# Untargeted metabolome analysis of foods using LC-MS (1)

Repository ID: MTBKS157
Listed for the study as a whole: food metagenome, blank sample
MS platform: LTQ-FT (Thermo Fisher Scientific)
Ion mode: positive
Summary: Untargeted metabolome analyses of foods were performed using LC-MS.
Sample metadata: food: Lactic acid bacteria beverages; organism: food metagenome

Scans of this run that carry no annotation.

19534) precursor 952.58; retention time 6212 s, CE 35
280.801 [8] 309.141 [9] 329.295 [12] 373.107 [9] 431.222 [13] 477.208 [41] 531.747 [12] 532.354 [9] 654.379 [8] 655.369 [12] 683.275 [9] 730.721 [14] 738.181 [16] 741.791 [11] 831.289 [84] 853.135 [12] 865.625 [10] 891.118 [15] 906.023 [9] 917.313 [12] 935.245 [100] 936.008 [24]

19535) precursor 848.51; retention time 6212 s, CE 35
295.070 [8] 309.250 [8] 311.323 [6] 373.297 [14] 461.412 [6] 473.267 [5] 518.533 [4] 626.821 [4] 635.596 [5] 669.481 [5] 676.304 [5] 699.799 [7] 727.086 [11] 727.689 [5] 747.675 [6] 767.697 [12] 789.835 [4] 799.873 [23] 812.180 [10] 817.157 [6] 829.443 [6] 831.301 [100]

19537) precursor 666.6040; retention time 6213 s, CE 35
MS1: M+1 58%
271.129 [9] 391.279 [13] 435.401 [10] 463.374 [9] 491.538 [11] 504.787 [12] 546.390 [12] 560.417 [11] 563.435 [11] 571.277 [16] 581.141 [8] 589.383 [20] 592.436 [25] 599.747 [16] 617.511 [100] 625.741 [17] 630.748 [10] 634.344 [13] 635.074 [27] 635.731 [15] 647.991 [18] 648.607 [31]

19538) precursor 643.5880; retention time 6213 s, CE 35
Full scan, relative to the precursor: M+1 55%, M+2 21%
286.990 [12] 305.253 [18] 336.377 [13] 371.931 [19] 391.304 [13] 455.502 [26] 483.315 [27] 495.577 [14] 502.571 [21] 508.175 [41] 531.434 [18] 549.833 [15] 558.310 [35] 562.202 [19] 565.142 [18] 576.475 [43] 593.447 [14] 598.809 [15] 608.342 [14] 612.155 [91] 625.167 [94] 626.401 [100]

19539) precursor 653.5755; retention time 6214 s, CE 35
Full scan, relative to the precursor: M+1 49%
201.127 [50] 243.243 [17] 257.116 [16] 287.692 [13] 323.023 [100] 355.187 [42] 369.356 [14] 383.345 [94] 389.172 [18] 399.259 [21] 401.160 [20] 406.900 [19] 449.331 [22] 467.083 [20] 537.267 [30] 542.691 [18] 544.678 [25] 563.368 [34] 569.228 [20] 594.586 [14] 622.426 [24] 635.912 [34]

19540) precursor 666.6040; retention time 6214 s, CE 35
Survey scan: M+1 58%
385.172 [11] 462.296 [16] 469.117 [19] 475.347 [15] 485.271 [12] 495.139 [14] 499.275 [18] 509.501 [14] 553.668 [11] 556.466 [14] 558.318 [10] 579.693 [10] 597.087 [28] 599.489 [15] 605.391 [21] 618.538 [100] 621.506 [10] 625.600 [41] 631.169 [20] 637.665 [12] 649.612 [66] 650.732 [31]

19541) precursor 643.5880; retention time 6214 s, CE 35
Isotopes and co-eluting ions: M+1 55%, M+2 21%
300.963 [9] 357.363 [32] 363.374 [22] 389.384 [15] 410.973 [13] 420.689 [9] 425.134 [24] 439.424 [17] 446.998 [10] 463.865 [8] 467.518 [16] 473.096 [9] 522.982 [37] 559.010 [10] 577.537 [71] 584.621 [11] 591.265 [14] 594.990 [53] 595.807 [20] 613.151 [53] 626.340 [72] 627.177 [100]

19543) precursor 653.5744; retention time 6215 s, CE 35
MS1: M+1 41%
240.294 [6] 277.156 [9] 287.263 [15] 315.358 [14] 355.208 [21] 370.273 [11] 371.098 [16] 383.224 [16] 389.289 [12] 400.947 [37] 423.820 [10] 453.663 [10] 503.573 [9] 504.909 [7] 529.087 [7] 568.800 [8] 586.399 [8] 593.792 [7] 604.459 [37] 607.570 [9] 622.123 [14] 635.717 [100]

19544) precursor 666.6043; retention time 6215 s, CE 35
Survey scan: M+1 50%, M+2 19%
243.304 [25] 373.238 [18] 381.263 [56] 417.316 [84] 423.509 [23] 447.444 [34] 513.099 [22] 537.270 [27] 579.717 [26] 590.360 [44] 600.201 [79] 600.819 [22] 604.061 [25] 607.310 [67] 618.624 [44] 623.554 [21] 625.496 [100] 631.252 [20] 635.018 [36] 636.567 [81] 643.999 [27] 649.478 [79]

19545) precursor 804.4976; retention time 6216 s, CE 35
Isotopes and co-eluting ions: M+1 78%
337.161 [6] 369.392 [10] 373.354 [7] 416.905 [11] 445.663 [10] 501.561 [17] 513.259 [6] 543.422 [13] 549.487 [9] 575.487 [4] 580.742 [5] 655.306 [9] 683.464 [10] 699.560 [5] 730.228 [4] 743.649 [5] 761.730 [6] 767.853 [11] 768.833 [9] 785.710 [13] 786.647 [28] 787.354 [100]

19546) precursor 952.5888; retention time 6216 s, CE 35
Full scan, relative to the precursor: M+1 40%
285.352 [7] 373.262 [15] 375.182 [8] 401.318 [6] 417.102 [8] 477.145 [18] 521.282 [7] 523.127 [7] 567.326 [10] 653.404 [7] 686.850 [13] 688.523 [8] 701.106 [13] 768.625 [7] 829.022 [7] 831.427 [48] 849.871 [9] 867.169 [7] 881.474 [16] 882.969 [19] 935.373 [100] 936.044 [10]

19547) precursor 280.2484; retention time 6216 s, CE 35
249.106 [100] 263.232 [7]

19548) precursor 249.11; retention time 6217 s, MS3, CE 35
114.922 [12] 116.917 [3] 130.677 [5] 173.003 [100] 174.711 [2] 191.009 [4]

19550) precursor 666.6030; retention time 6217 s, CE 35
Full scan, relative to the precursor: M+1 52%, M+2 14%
311.277 [25] 316.183 [23] 322.162 [32] 337.388 [11] 361.033 [27] 399.425 [24] 411.504 [35] 412.204 [35] 426.504 [18] 459.029 [15] 485.504 [40] 505.398 [44] 530.759 [78] 553.384 [75] 565.164 [34] 579.397 [11] 585.443 [22] 597.576 [17] 609.596 [20] 618.695 [14] 636.362 [30] 649.589 [100]

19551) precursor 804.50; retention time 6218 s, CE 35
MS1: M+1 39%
301.329 [3] 312.974 [4] 363.270 [5] 463.298 [3] 477.922 [4] 507.413 [4] 527.711 [4] 549.162 [4] 560.354 [3] 593.220 [4] 611.361 [6] 666.144 [6] 680.987 [4] 683.341 [30] 686.827 [3] 699.139 [4] 741.442 [7] 767.558 [7] 768.991 [7] 773.324 [5] 785.862 [5] 787.208 [100]

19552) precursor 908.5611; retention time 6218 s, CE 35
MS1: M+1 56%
327.099 [6] 373.410 [11] 408.335 [12] 477.214 [9] 521.228 [7] 533.754 [5] 567.460 [6] 595.129 [6] 611.358 [12] 658.342 [5] 680.634 [11] 683.285 [9] 684.845 [6] 756.948 [5] 787.310 [100] 788.696 [5] 822.984 [13] 840.459 [10] 847.623 [11] 858.673 [19] 890.140 [12] 891.413 [95]

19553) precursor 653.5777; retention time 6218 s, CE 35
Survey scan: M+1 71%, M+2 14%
331.247 [13] 383.394 [43] 384.405 [39] 401.148 [34] 441.667 [18] 457.724 [16] 509.338 [13] 523.479 [19] 559.524 [15] 562.411 [24] 569.751 [19] 584.570 [22] 587.460 [100] 591.422 [17] 604.866 [15] 605.584 [74] 608.230 [19] 618.635 [19] 619.257 [20] 623.283 [67] 636.760 [91] 637.573 [40]

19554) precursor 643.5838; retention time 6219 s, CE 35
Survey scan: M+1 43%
191.200 [27] 256.307 [17] 297.751 [15] 344.297 [16] 347.355 [15] 371.155 [35] 429.299 [18] 465.197 [21] 508.010 [21] 523.263 [56] 531.091 [16] 535.121 [37] 576.789 [32] 577.397 [36] 581.294 [39] 591.720 [21] 594.778 [41] 595.477 [34] 607.168 [23] 613.089 [55] 626.391 [100] 627.266 [50]

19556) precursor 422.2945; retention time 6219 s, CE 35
189.212 [18] 190.983 [11] 236.842 [12] 252.822 [18] 256.966 [9] 261.169 [38] 265.307 [29] 285.086 [21] 293.203 [17] 319.315 [25] 335.381 [10] 336.769 [15] 355.309 [100] 357.244 [38] 360.782 [12] 364.071 [16] 373.108 [83] 374.926 [12] 376.152 [8] 391.315 [19] 403.344 [30] 405.269 [24]

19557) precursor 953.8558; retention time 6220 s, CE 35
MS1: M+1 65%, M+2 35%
309.238 [5] 329.249 [5] 353.199 [7] 355.418 [9] 400.427 [4] 432.154 [8] 497.601 [5] 607.773 [4] 684.745 [8] 692.509 [5] 715.229 [6] 784.744 [4] 829.971 [6] 832.442 [22] 846.254 [12] 848.322 [7] 903.542 [10] 917.407 [6] 925.866 [11] 933.356 [5] 936.398 [100] 938.111 [8]

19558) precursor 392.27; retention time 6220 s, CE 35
127.007 [9] 148.883 [28] 151.123 [9] 168.860 [8] 181.148 [8] 192.993 [12] 199.039 [9] 216.261 [24] 217.053 [12] 243.015 [22] 245.138 [9] 281.140 [12] 289.079 [22] 295.120 [11] 325.360 [23] 334.061 [32] 336.390 [15] 343.136 [100] 360.758 [63] 373.299 [30] 374.226 [26] 375.259 [12]

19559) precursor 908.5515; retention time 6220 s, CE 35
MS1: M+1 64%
321.206 [5] 356.808 [3] 385.191 [7] 419.212 [8] 523.383 [7] 548.615 [5] 609.822 [11] 669.107 [13] 671.280 [3] 674.249 [8] 678.009 [9] 683.231 [5] 787.592 [4] 841.757 [3] 844.797 [18] 854.457 [19] 877.648 [18] 891.331 [100]

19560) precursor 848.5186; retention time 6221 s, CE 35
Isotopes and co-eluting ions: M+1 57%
281.934 [9] 313.270 [18] 373.238 [7] 397.097 [26] 417.077 [29] 419.122 [16] 430.928 [8] 450.275 [9] 523.431 [7] 533.217 [10] 549.026 [13] 607.413 [18] 637.457 [17] 668.804 [13] 694.432 [12] 699.323 [15] 717.525 [13] 727.363 [24] 763.430 [10] 787.556 [11] 830.071 [32] 831.318 [100]

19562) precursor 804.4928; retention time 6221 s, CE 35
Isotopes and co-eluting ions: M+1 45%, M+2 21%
311.304 [5] 353.092 [8] 373.090 [5] 395.478 [3] 397.111 [4] 417.026 [4] 501.473 [3] 527.483 [3] 593.394 [4] 632.655 [3] 655.320 [11] 683.582 [6] 699.646 [3] 703.447 [3] 715.202 [3] 743.413 [10] 755.728 [5] 769.282 [3] 772.921 [4] 785.635 [6] 786.427 [15] 787.283 [100]

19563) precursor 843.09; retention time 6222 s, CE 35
245.857 [25] 293.069 [23] 481.255 [18] 493.597 [18] 536.861 [48] 539.276 [14] 569.578 [11] 589.437 [26] 590.596 [16] 623.392 [33] 652.770 [14] 669.578 [48] 693.236 [12] 703.229 [19] 737.968 [13] 755.605 [65] 757.037 [51] 771.582 [13] 775.544 [100] 793.554 [55] 796.891 [44] 825.171 [61]

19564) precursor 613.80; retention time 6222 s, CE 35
199.068 [8] 288.208 [9] 299.199 [9] 337.213 [9] 357.361 [12] 358.155 [8] 387.166 [9] 464.240 [8] 469.454 [10] 479.154 [28] 528.724 [9] 532.252 [12] 546.570 [23] 550.375 [16] 553.443 [10] 564.322 [44] 582.444 [32] 583.476 [13] 585.596 [10] 594.660 [15] 595.657 [34] 596.412 [100]

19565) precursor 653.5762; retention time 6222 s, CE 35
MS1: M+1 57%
249.136 [24] 285.340 [17] 286.920 [17] 325.219 [19] 345.148 [36] 369.352 [31] 383.249 [48] 384.344 [19] 402.698 [23] 435.511 [29] 449.436 [17] 514.388 [19] 559.486 [32] 561.532 [27] 567.210 [18] 577.344 [22] 587.763 [39] 605.365 [99] 619.458 [45] 623.623 [19] 636.487 [100] 637.330 [49]

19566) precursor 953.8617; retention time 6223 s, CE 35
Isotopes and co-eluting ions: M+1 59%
293.062 [17] 299.256 [6] 329.385 [22] 372.947 [6] 439.506 [6] 602.360 [7] 610.165 [9] 627.430 [10] 659.452 [6] 719.670 [12] 742.268 [6] 757.870 [11] 810.747 [6] 828.084 [5] 832.518 [10] 839.803 [8] 848.666 [9] 868.854 [9] 893.561 [11] 921.757 [8] 936.229 [100] 938.014 [8]

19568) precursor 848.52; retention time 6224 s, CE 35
309.065 [3] 327.276 [3] 387.202 [4] 419.372 [4] 450.117 [3] 481.353 [11] 521.371 [4] 541.253 [6] 543.381 [5] 621.462 [5] 639.491 [10] 649.405 [11] 719.402 [5] 770.002 [4] 790.714 [5] 798.546 [5] 800.015 [3] 804.250 [5] 813.032 [4] 829.325 [6] 831.317 [100] 834.267 [5]

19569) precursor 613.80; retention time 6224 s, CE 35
193.199 [10] 279.034 [9] 282.999 [16] 335.227 [8] 355.127 [8] 355.951 [23] 357.187 [30] 403.830 [16] 441.090 [9] 469.505 [16] 518.550 [11] 543.164 [12] 546.662 [21] 549.790 [16] 564.056 [20] 564.678 [18] 567.964 [11] 568.582 [9] 578.627 [14] 582.264 [34] 595.378 [39] 596.417 [100]

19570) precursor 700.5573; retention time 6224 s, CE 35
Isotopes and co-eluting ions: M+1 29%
211.264 [17] 257.111 [10] 269.130 [11] 270.889 [16] 285.139 [15] 317.009 [8] 378.954 [12] 382.924 [8] 403.436 [18] 423.153 [8] 425.390 [14] 428.229 [8] 491.239 [12] 501.742 [12] 505.331 [12] 571.530 [9] 583.285 [11] 622.675 [12] 651.919 [10] 669.588 [30] 682.485 [23] 683.413 [100]

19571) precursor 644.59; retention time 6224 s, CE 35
308.340 [21] 317.273 [17] 343.388 [18] 357.005 [14] 376.785 [14] 393.052 [12] 419.360 [21] 455.102 [26] 476.096 [20] 514.284 [17] 523.108 [97] 540.178 [16] 547.509 [12] 559.235 [19] 574.169 [15] 577.553 [43] 594.259 [23] 609.365 [24] 613.387 [14] 625.904 [17] 626.654 [90] 627.347 [100]

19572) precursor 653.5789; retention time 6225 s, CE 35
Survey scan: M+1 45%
193.183 [27] 214.878 [18] 244.266 [28] 272.976 [18] 354.935 [24] 360.442 [19] 383.337 [47] 384.400 [26] 401.415 [32] 477.185 [23] 489.551 [18] 529.560 [19] 547.721 [34] 584.207 [18] 587.320 [61] 591.215 [60] 601.100 [23] 605.460 [82] 610.343 [32] 623.265 [18] 636.566 [100] 637.527 [53]

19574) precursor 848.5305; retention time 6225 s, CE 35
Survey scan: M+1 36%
309.216 [3] 327.343 [6] 354.937 [4] 360.441 [4] 427.812 [2] 462.918 [3] 489.381 [9] 559.288 [3] 567.303 [4] 576.645 [2] 597.344 [6] 642.801 [3] 702.954 [3] 727.419 [2] 756.174 [2] 780.548 [2] 787.432 [7] 793.163 [3] 799.136 [5] 804.359 [9] 830.314 [21] 831.400 [100]

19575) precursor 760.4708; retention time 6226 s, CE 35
279.195 [3] 309.065 [3] 353.033 [3] 373.118 [5] 403.152 [4] 417.111 [5] 433.219 [5] 434.209 [3] 441.071 [6] 494.084 [3] 507.215 [5] 574.885 [3] 617.928 [3] 622.211 [3] 625.339 [3] 637.244 [6] 639.432 [6] 693.373 [6] 697.686 [4] 711.495 [5] 741.736 [10] 743.223 [100]

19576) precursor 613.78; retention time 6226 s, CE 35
300.209 [19] 330.379 [19] 346.359 [12] 356.109 [23] 404.376 [15] 459.223 [9] 479.141 [29] 519.202 [15] 532.288 [33] 541.537 [17] 543.119 [39] 546.325 [7] 550.583 [67] 582.304 [37] 596.430 [100] 597.158 [12]

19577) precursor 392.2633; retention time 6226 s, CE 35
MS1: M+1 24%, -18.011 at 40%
124.844 [11] 144.936 [57] 150.951 [13] 174.976 [10] 203.155 [16] 207.156 [10] 216.857 [19] 222.833 [7] 238.762 [13] 252.791 [12] 279.058 [26] 285.038 [18] 293.316 [10] 325.036 [37] 329.020 [14] 330.241 [21] 339.184 [10] 343.256 [56] 347.032 [13] 361.034 [100] 374.167 [39] 375.129 [7]

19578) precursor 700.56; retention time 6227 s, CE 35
269.134 [10] 286.798 [17] 297.323 [24] 312.780 [11] 341.964 [11] 353.030 [12] 401.238 [16] 427.385 [37] 433.447 [22] 441.667 [13] 454.233 [11] 462.913 [7] 616.996 [9] 620.718 [18] 633.179 [14] 637.050 [10] 651.347 [26] 668.650 [11] 669.676 [11] 673.701 [12] 682.898 [77] 683.515 [100]

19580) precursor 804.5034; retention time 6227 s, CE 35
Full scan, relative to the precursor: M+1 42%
287.006 [5] 288.311 [5] 311.387 [7] 417.107 [8] 426.195 [5] 485.354 [8] 518.549 [6] 527.299 [8] 546.362 [8] 569.579 [5] 637.423 [9] 654.738 [8] 683.256 [33] 691.727 [6] 716.190 [6] 729.614 [6] 741.515 [8] 743.586 [8] 754.755 [6] 785.483 [13] 786.502 [8] 787.241 [100]

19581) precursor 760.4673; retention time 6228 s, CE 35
253.304 [3] 269.239 [3] 287.053 [4] 321.265 [6] 355.287 [3] 492.370 [3] 499.492 [4] 502.948 [4] 505.086 [8] 528.483 [4] 609.464 [6] 639.295 [5] 645.446 [4] 671.807 [8] 699.294 [4] 710.133 [3] 710.974 [4] 714.646 [7] 716.060 [4] 742.692 [23] 743.321 [100]

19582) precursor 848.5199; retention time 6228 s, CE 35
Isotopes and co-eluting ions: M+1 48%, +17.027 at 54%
237.243 [3] 353.426 [7] 373.126 [15] 419.204 [4] 465.080 [4] 471.458 [3] 518.610 [8] 637.152 [5] 647.497 [5] 690.206 [8] 691.541 [8] 734.485 [4] 744.621 [3] 772.319 [3] 780.594 [8] 790.141 [4] 798.917 [11] 799.666 [7] 812.940 [4] 817.113 [7] 829.996 [8] 831.329 [100]

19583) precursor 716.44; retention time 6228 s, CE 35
221.168 [4] 285.079 [8] 302.681 [4] 313.245 [5] 314.846 [4] 393.270 [6] 417.093 [4] 455.427 [5] 552.567 [4] 595.311 [23] 606.669 [3] 649.486 [15] 653.622 [8] 655.062 [4] 658.071 [7] 666.404 [4] 667.391 [16] 683.144 [5] 684.392 [8] 685.511 [10] 697.483 [8] 699.236 [100]

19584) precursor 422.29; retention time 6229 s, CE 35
130.847 [5] 142.955 [5] 176.903 [6] 191.111 [6] 195.099 [30] 211.091 [11] 241.205 [5] 253.035 [12] 255.193 [8] 266.265 [6] 283.214 [8] 311.158 [11] 322.180 [6] 325.073 [5] 337.309 [12] 355.226 [22] 357.384 [18] 373.124 [32] 391.123 [100] 403.706 [31] 404.417 [40] 405.350 [7]

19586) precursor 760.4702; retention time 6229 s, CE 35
322.939 [7] 367.379 [4] 373.140 [4] 400.829 [5] 401.452 [5] 417.695 [4] 418.758 [11] 427.261 [5] 519.509 [4] 523.344 [5] 541.499 [10] 543.943 [4] 585.329 [4] 611.433 [4] 620.946 [4] 631.560 [7] 638.709 [8] 639.364 [8] 661.212 [5] 741.572 [5] 743.313 [100] 758.589 [5]

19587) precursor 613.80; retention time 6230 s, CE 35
257.303 [10] 303.041 [10] 375.138 [16] 418.317 [15] 424.076 [15] 433.807 [11] 478.768 [15] 479.376 [29] 502.300 [11] 525.174 [17] 542.053 [10] 546.199 [21] 550.538 [21] 553.047 [10] 564.160 [47] 567.533 [25] 568.448 [23] 569.423 [12] 582.440 [44] 595.490 [76] 596.360 [100] 597.476 [11]

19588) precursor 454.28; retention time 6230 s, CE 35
146.977 [15] 149.113 [10] 163.118 [11] 185.222 [8] 211.177 [36] 225.135 [17] 261.986 [11] 277.134 [16] 295.690 [17] 343.155 [13] 353.287 [29] 369.146 [13] 373.733 [9] 387.148 [44] 392.220 [9] 405.263 [30] 412.948 [10] 418.739 [15] 422.502 [86] 423.409 [62] 435.461 [39] 436.411 [100]

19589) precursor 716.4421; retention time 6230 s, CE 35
250.250 [6] 339.236 [4] 373.334 [8] 389.444 [4] 419.260 [4] 429.262 [9] 434.377 [6] 443.479 [4] 445.306 [4] 507.178 [5] 536.713 [4] 593.422 [10] 595.221 [20] 648.945 [7] 649.588 [10] 655.450 [11] 666.913 [6] 667.551 [8] 680.979 [6] 697.293 [8] 698.855 [45] 699.471 [100]

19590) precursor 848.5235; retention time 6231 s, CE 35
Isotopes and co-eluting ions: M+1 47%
251.254 [9] 313.158 [7] 323.092 [7] 342.994 [10] 397.052 [15] 417.032 [19] 503.405 [8] 549.027 [9] 563.406 [9] 572.798 [9] 591.164 [8] 662.533 [10] 725.621 [17] 742.819 [7] 771.712 [9] 781.563 [10] 799.571 [17] 816.624 [14] 817.562 [22] 829.554 [18] 830.730 [37] 831.472 [100]

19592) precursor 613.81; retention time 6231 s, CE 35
229.191 [18] 286.285 [13] 287.897 [10] 297.251 [12] 299.370 [14] 306.977 [13] 325.220 [11] 331.012 [16] 357.077 [13] 358.378 [31] 422.451 [10] 454.419 [17] 455.536 [13] 470.007 [16] 515.694 [14] 532.494 [23] 540.976 [14] 556.700 [11] 559.350 [12] 567.608 [12] 595.428 [16] 596.401 [100]

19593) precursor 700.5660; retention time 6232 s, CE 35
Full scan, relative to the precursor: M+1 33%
218.864 [8] 287.131 [18] 341.254 [6] 355.090 [5] 417.050 [5] 419.336 [7] 427.498 [5] 432.937 [5] 461.435 [7] 489.253 [8] 552.554 [7] 614.592 [14] 631.634 [9] 633.485 [14] 637.315 [9] 651.589 [13] 664.232 [5] 669.513 [11] 672.824 [6] 681.750 [20] 683.232 [100] 685.740 [7]

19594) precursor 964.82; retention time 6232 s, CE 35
374.288 [7] 419.475 [14] 457.774 [15] 513.111 [6] 545.400 [14] 640.009 [8] 654.168 [18] 685.888 [12] 712.570 [18] 722.583 [9] 771.619 [12] 790.436 [6] 818.674 [8] 843.474 [20] 857.083 [13] 873.591 [14] 897.295 [30] 901.349 [9] 904.544 [16] 933.367 [14] 945.676 [8] 946.648 [100]

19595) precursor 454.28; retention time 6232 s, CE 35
135.160 [17] 147.045 [17] 151.148 [34] 179.186 [30] 209.159 [15] 259.287 [27] 293.012 [21] 294.338 [16] 311.275 [45] 312.851 [20] 344.363 [14] 353.334 [49] 356.866 [13] 376.363 [30] 405.423 [50] 408.902 [32] 418.970 [45] 422.328 [59] 423.151 [100] 435.865 [24] 436.815 [84] 437.536 [12]

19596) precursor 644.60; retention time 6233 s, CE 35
196.909 [10] 211.911 [12] 357.021 [14] 363.283 [10] 407.262 [12] 419.281 [14] 435.245 [10] 490.036 [15] 493.478 [11] 514.344 [11] 524.187 [13] 547.319 [9] 548.530 [14] 577.516 [17] 578.312 [12] 581.218 [13] 595.416 [52] 596.103 [10] 612.046 [12] 613.091 [22] 626.565 [100] 627.338 [51]

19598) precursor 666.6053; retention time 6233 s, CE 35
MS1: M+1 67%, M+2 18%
203.053 [11] 221.873 [19] 239.163 [10] 265.174 [31] 298.984 [13] 335.925 [41] 387.447 [20] 409.262 [10] 472.749 [10] 480.215 [36] 501.527 [48] 527.565 [21] 528.656 [10] 529.336 [33] 599.567 [36] 602.774 [26] 606.389 [29] 610.091 [17] 617.572 [100] 635.571 [15] 648.908 [22] 649.579 [18]

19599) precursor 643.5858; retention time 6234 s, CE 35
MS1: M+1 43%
249.164 [14] 297.863 [17] 314.168 [15] 355.805 [13] 372.144 [18] 433.025 [22] 455.356 [15] 459.175 [17] 521.270 [14] 562.167 [11] 569.708 [12] 571.268 [24] 575.177 [11] 575.964 [32] 576.585 [11] 578.858 [10] 594.302 [33] 599.471 [12] 612.163 [89] 616.509 [14] 625.875 [100] 626.663 [39]

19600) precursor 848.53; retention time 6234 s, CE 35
313.243 [6] 353.286 [4] 357.360 [5] 373.208 [8] 437.237 [4] 460.657 [4] 471.357 [8] 531.378 [7] 593.482 [8] 645.640 [7] 675.509 [5] 727.362 [13] 736.029 [12] 774.465 [9] 784.269 [4] 787.520 [7] 788.587 [8] 799.184 [10] 803.553 [12] 813.493 [7] 830.679 [24] 831.296 [100]

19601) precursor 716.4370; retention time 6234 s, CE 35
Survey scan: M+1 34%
297.115 [4] 313.362 [4] 320.362 [4] 329.297 [5] 341.045 [4] 373.217 [8] 524.816 [5] 559.639 [4] 567.482 [7] 595.345 [10] 611.410 [16] 630.865 [5] 631.580 [9] 648.276 [4] 649.814 [5] 667.488 [9] 680.998 [11] 684.654 [5] 685.458 [5] 697.505 [11] 698.668 [39] 699.508 [100]

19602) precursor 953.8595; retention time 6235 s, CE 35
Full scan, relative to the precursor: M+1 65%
330.409 [10] 372.451 [12] 478.407 [27] 515.577 [9] 521.077 [10] 636.416 [9] 640.413 [13] 653.144 [10] 659.002 [14] 666.406 [9] 671.545 [11] 679.460 [11] 696.910 [8] 743.564 [13] 763.220 [13] 829.596 [11] 832.351 [28] 854.388 [12] 907.319 [22] 919.580 [16] 935.670 [28] 936.581 [100]

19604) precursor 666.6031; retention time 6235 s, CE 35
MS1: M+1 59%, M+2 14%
207.039 [18] 277.186 [26] 339.393 [47] 363.373 [24] 390.722 [26] 420.283 [73] 451.365 [17] 464.093 [66] 494.596 [37] 499.344 [19] 518.048 [30] 531.767 [28] 543.488 [25] 564.238 [25] 574.562 [27] 599.436 [22] 606.767 [52] 612.742 [34] 617.468 [83] 635.533 [50] 647.960 [31] 648.925 [100]

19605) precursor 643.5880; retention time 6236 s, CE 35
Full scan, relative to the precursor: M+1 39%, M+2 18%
251.137 [30] 265.012 [22] 266.099 [26] 267.877 [22] 287.214 [24] 314.785 [38] 325.351 [26] 387.284 [46] 400.737 [23] 499.599 [34] 508.196 [100] 554.669 [23] 556.597 [42] 567.547 [27] 573.272 [43] 594.298 [53] 607.493 [39] 611.748 [23] 612.427 [39] 625.889 [99] 627.658 [22] 633.459 [39]

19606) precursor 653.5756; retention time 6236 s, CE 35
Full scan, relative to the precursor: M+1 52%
201.072 [9] 232.868 [10] 319.101 [8] 382.794 [9] 383.454 [100] 387.087 [12] 401.243 [11] 407.080 [11] 411.012 [9] 489.855 [14] 505.585 [10] 564.467 [8] 567.452 [10] 585.498 [8] 586.399 [26] 590.526 [14] 604.817 [15] 608.078 [18] 609.471 [30] 617.504 [18] 622.467 [17] 635.573 [87]

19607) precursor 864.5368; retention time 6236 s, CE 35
264.962 [19] 329.093 [8] 415.326 [9] 477.280 [19] 592.572 [9] 611.725 [11] 639.188 [20] 655.316 [17] 679.242 [7] 682.105 [11] 685.566 [8] 695.725 [11] 699.245 [22] 715.292 [12] 731.122 [23] 743.307 [80] 811.901 [33] 814.843 [34] 820.315 [14] 829.017 [23] 832.800 [19] 847.578 [100]

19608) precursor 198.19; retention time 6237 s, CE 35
68.955 [36] 70.961 [27] 80.909 [57] 82.960 [68] 85.874 [30] 92.899 [11] 95.006 [28] 96.965 [100] 99.897 [14] 106.996 [34] 111.067 [59] 114.071 [31] 120.925 [35] 124.028 [14] 125.144 [42] 128.127 [29] 135.124 [26] 139.046 [20] 142.174 [20] 163.053 [29] 180.059 [64] 181.185 [30]
